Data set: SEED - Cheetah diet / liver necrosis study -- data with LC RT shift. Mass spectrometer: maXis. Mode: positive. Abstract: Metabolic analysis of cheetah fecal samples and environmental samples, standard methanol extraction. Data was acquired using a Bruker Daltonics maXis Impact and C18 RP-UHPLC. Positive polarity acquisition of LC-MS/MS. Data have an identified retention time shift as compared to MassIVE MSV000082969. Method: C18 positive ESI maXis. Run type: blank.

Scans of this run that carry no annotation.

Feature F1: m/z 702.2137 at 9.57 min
strong (>30%): 223.064 299.062 355.070 356.071 359.029
medium (5-30%): 73.047 149.046 167.056 225.044 267.001 281.052 282.049 285.010 297.082 300.061 301.060 341.019 342.017 357.069 360.028 361.025 371.101 372.100 429.088 430.090 431.087 445.119
weak (<5%): 147.066 207.033 224.065 286.010 287.009 343.020 358.070 373.096

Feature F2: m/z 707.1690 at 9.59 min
strong (>30%): 707.169
medium (5-30%): 357.068
weak (<5%): 73.048 149.047 151.044 223.064 224.065 225.045 267.002 268.001 281.051 282.059 283.048 285.010 286.008 287.007 299.065 300.067 301.061 341.023 342.017 343.019 344.021 355.071 356.072 358.070 359.031 360.031 361.027 362.025 371.106 373.103 429.090 430.088 431.089 705.497

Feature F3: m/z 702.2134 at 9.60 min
strong (>30%): 223.064 285.009 299.064 355.071 359.028
medium (5-30%): 73.047 91.057 147.064 167.056 208.032 224.065 225.044 267.000 268.001 281.048 283.046 286.010 297.084 300.062 301.064 341.020 342.013 343.018 356.070 357.068 358.072 360.027 361.023 371.098 372.102 373.103 429.086 430.092
weak (<5%): 123.042 149.045 211.095

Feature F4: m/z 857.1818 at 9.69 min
strong (>30%): 857.183
medium (5-30%): 197.077 355.076 441.295 854.701 855.199
weak (<5%): 237.113 853.696

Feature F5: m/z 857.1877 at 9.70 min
strong (>30%): 857.186
medium (5-30%): 441.299 853.708 855.213

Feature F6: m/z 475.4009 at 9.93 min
strong (>30%): 121.015 123.042 137.008 153.004 155.019 171.015 253.110 473.344
medium (5-30%): 179.068 181.088 193.084 347.140 472.263 473.395

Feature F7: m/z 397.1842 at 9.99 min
strong (>30%): 394.347 395.350
medium (5-30%): 123.041 134.096 379.320
weak (<5%): 181.088 323.260 380.310

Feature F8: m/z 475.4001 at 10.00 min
strong (>30%): 137.008 153.005 171.016 391.305 473.351
medium (5-30%): 80.949 95.087 107.967 121.016 123.080 132.987 138.008 181.084 207.106 251.052 271.117 363.176 473.261

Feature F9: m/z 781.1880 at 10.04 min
strong (>30%): 781.189
medium (5-30%): 299.063 355.072 356.073 357.070
weak (<5%): 149.044 223.064 224.065 225.061 226.051 267.004 281.051 282.053 283.048 285.010 286.011 287.005 297.083 300.064 301.060 341.018 342.018 343.017 358.066 359.031 359.068 360.031 361.027 371.103 372.102 373.099 374.100 429.088 430.091 431.089 447.120

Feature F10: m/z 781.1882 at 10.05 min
strong (>30%): 781.188
medium (5-30%): 355.072 356.072 357.069
weak (<5%): 73.049 149.046 167.056 223.065 224.066 225.046 267.000 268.998 281.054 282.053 283.054 285.010 286.014 287.009 299.063 300.064 301.060 341.020 342.017 343.019 358.071 359.031 360.030 361.030 362.028 371.102 372.103 373.098 417.039 429.088 430.091 431.089

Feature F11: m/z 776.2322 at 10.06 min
strong (>30%): 223.064 299.062 355.071 356.073
medium (5-30%): 73.048 149.047 167.058 224.066 225.045 266.999 281.051 285.010 297.083 300.063 301.057 341.018 342.021 357.068 358.070 359.029 360.031 361.027 371.103 372.104 373.094 415.040 429.090 430.092 431.085 445.121
weak (<5%): 147.066 239.094 283.048 286.009 287.010 446.120

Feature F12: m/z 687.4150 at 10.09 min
strong (>30%): 687.415
medium (5-30%): 685.437
weak (<5%): 123.044 153.054 179.068 226.951 251.130 253.103 481.247 511.262 685.362 685.537

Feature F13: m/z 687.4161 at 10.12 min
strong (>30%): 685.436 687.418
medium (5-30%): 121.014 123.040 208.105 211.092 237.107 242.863 253.105 253.143 279.152 295.151 644.585 685.335 685.527 685.585

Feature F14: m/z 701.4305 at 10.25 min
strong (>30%): 701.431
medium (5-30%): 698.482
weak (<5%): 123.041 137.056 197.075 237.113 253.104 255.126 271.124 279.118 295.156 307.157 311.154 323.137 325.162 671.377 698.377 698.430 698.934 698.985 699.323 699.395 699.489 699.562 699.610

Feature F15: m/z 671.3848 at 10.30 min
strong (>30%): 671.384
medium (5-30%): 237.112 669.419
weak (<5%): 107.965 123.040 181.085 195.104 223.100 255.125 295.154 341.159 380.177 613.530 668.395 669.547

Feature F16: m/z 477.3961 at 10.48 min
strong (>30%): 225.113 475.326 477.395
medium (5-30%): 123.044 137.008 153.005 179.067 179.107 193.085 209.079 226.114 237.112
weak (<5%): 95.084 97.065 122.033 137.053 163.076 171.019 183.063 221.081 221.114 223.121 225.078 227.121 407.198 417.292 419.200 419.275 475.227 475.403

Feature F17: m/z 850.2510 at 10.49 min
strong (>30%): 355.071 356.071 371.101
medium (5-30%): 73.047 223.064 225.044 267.000 281.052 285.011 297.084 299.062 300.062 301.060 341.018 357.068 359.028 360.031 372.103 373.094 429.090 430.088 431.088 445.120
weak (<5%): 147.067 149.045 167.057 221.084 224.063 239.096 282.052 286.011 342.019 358.068 415.036 446.117 447.117

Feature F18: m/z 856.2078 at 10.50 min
strong (>30%): 856.206
medium (5-30%): 299.064 301.063 355.070 356.072 357.069 358.069 359.030 371.103 431.089
weak (<5%): 73.046 149.046 150.046 223.063 225.066 267.002 268.998 281.051 282.054 283.047 285.012 286.011 287.006 341.020 342.021 343.017 359.065 360.029 361.027 362.029 372.101 373.099 429.091 430.091 446.118 447.114

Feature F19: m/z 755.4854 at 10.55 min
strong (>30%): 460.293 654.425 655.430 666.427
medium (5-30%): 181.082 197.078 211.095 237.117 255.139 281.134 309.177 311.148 353.160 381.208 443.292 444.293 445.276 446.276 451.199 459.290 461.303 471.288 472.287 487.286 553.362 554.362 639.397 656.432 667.433 752.520
weak (<5%): 324.121

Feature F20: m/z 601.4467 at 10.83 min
strong (>30%): 475.375 476.380
medium (5-30%): 123.041 179.002 197.011 213.006 477.383 598.398 599.355 599.533
weak (<5%): 137.058 164.984 165.052 194.997 197.083 210.994 211.093 229.005 267.092 283.113 351.181 598.306

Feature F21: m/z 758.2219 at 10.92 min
strong (>30%): 221.085 239.097 281.051 299.062 355.071 359.032 415.039 429.090
medium (5-30%): 147.064 149.045 167.055 207.033 222.083 225.044 226.046 282.056 283.048 285.011 295.105 300.064 301.063 341.022 342.023 343.020 344.981 356.070 357.066 360.029 361.026 416.039 417.036 430.089 431.091 503.105 504.106 505.105

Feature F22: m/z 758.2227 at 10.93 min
strong (>30%): 149.045 239.095 281.052 299.063 341.019 355.071 359.029 415.037 429.090 503.108
medium (5-30%): 73.047 147.065 150.046 167.055 221.086 222.084 225.043 240.094 266.999 282.053 283.051 300.063 301.060 342.019 343.019 344.980 356.074 357.071 360.031 361.025 416.037 417.038 430.091 431.088 504.107 505.103

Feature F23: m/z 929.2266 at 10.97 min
strong (>30%): 355.070 356.073 929.225
medium (5-30%): 223.062 225.045 266.999 281.052 285.011 299.063 301.058 341.024 342.016 357.069 358.070 359.031 360.030 361.028 371.101 372.104 373.103 429.094 430.089 431.084 432.085 446.125
weak (<5%): 147.068 149.044 221.086 227.035 282.056 286.011 298.082 300.059 359.070 415.045 445.123

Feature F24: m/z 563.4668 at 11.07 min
strong (>30%): 209.118 237.113
medium (5-30%): 123.045 137.051 153.054 158.970 177.092 181.049 181.081 181.123 193.084 209.080 210.122 235.134 238.118 282.278 285.130 309.170 310.310 349.200 560.292 560.374 560.449 560.516 561.325 561.390

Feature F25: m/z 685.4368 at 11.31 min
strong (>30%): 685.436

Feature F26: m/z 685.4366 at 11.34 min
strong (>30%): 685.436

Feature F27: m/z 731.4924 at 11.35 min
strong (>30%): 687.443
medium (5-30%): 69.046 686.441 688.446

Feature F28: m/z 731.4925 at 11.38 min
strong (>30%): 687.443
medium (5-30%): 686.439 688.443
weak (<5%): 69.045

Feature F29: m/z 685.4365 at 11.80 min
strong (>30%): 685.438
medium (5-30%): 123.042
weak (<5%): 107.967 158.965 179.072 181.083 197.080 205.083 209.079 221.120 235.131 237.117 271.120 329.155 381.185 682.602 683.435 683.637

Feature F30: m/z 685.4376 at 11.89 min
strong (>30%): 685.434
medium (5-30%): 195.102 683.431
weak (<5%): 123.041 137.058 209.077 237.106 239.092 249.111 311.147 323.152 351.185 682.575 683.358

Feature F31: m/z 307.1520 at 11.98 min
strong (>30%): 305.158
medium (5-30%): 167.992 179.065 249.110 307.151

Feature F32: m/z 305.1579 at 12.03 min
strong (>30%): 305.159
medium (5-30%): 167.993 249.107 303.144
weak (<5%): 82.946 170.029 247.097

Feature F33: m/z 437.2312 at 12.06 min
strong (>30%): 435.220 437.236
medium (5-30%): 80.949 107.966 123.042 162.998 177.092 181.089 193.082 195.972 237.119 249.112 251.088 267.121 351.179 371.171
weak (<5%): 90.975 195.098 207.138 209.079 211.095 217.113 235.098 251.127 263.130 323.136 349.229 376.220

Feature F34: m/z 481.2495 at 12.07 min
strong (>30%): 90.977 193.084 216.923 479.246
medium (5-30%): 82.945 107.965 123.042 135.004 162.997 175.035 177.089 179.071 181.084 206.893 209.076 237.109 251.130 291.122 293.136 343.128 343.219 349.164 367.175 412.214 421.260 421.284 450.745

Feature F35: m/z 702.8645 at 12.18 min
strong (>30%): 226.952
medium (5-30%): 90.977 158.966 294.941 362.927
weak (<5%): 216.924 280.898
